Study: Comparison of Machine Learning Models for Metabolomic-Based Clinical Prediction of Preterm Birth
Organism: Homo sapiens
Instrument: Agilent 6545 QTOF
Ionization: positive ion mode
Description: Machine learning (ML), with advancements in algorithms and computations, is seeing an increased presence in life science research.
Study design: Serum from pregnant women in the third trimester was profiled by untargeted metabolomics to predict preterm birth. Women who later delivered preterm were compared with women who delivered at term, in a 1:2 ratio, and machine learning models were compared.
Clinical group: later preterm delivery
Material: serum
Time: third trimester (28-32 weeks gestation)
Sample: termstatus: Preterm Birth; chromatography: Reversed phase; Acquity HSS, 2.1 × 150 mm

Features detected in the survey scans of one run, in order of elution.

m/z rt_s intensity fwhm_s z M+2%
417.249 556 4.4e2 3 - -
244.226 556 5.4e2 3 - -
272.258 556 4.6e2 5 - -
593.367 557 6.7e2 14 - -
571.856 557 6.1e2 12 - -
754.498 557 5.0e2 11 - -
305.208 558 1.2e3 5 - -
295.189 558 8.2e2 4 - -
358.258 558 8.0e2 3 - -
313.200 558 4.4e2 2 - -
753.495 558 1.3e3 11 - -
279.098 558 7.1e2 4 - -
388.243 558 1.7e3 10 2 -
351.156 558 4.5e2 4 - -
571.355 559 9.4e2 12 - -
568.877 559 4.6e2 11 - -
679.459 559 2.1e3 7 1 -
516.305 561 2.4e3 5 1 -
266.639 561 1.8e3 5 2 -
383.166 561 7.1e2 7 - -
549.341 562 1.3e3 13 2 -
365.172 562 1.1e3 4 1 -
709.469 562 2.6e3 11 - -
546.864 562 7.8e2 11 - -
366.229 562 6.6e2 10 - -
704.513 562 4.9e2 11 - -
269.136 562 4.8e2 4 - -
335.161 563 3.3e3 3 1 -
231.158 563 4.5e2 3 - -
527.329 563 1.7e3 12 2 -
511.287 563 1.3e3 5 1 -
415.210 563 9.3e2 5 - -
710.472 563 8.7e2 10 - -
170.096 563 4.7e2 4 - -
274.273 563 4.5e2 121 - -
331.247 564 6.0e2 4 - -
313.236 564 5.8e2 4 - -
524.851 564 9.3e2 12 - -
274.180 565 2.2e3 4 1 -
525.352 565 4.8e2 12 - -
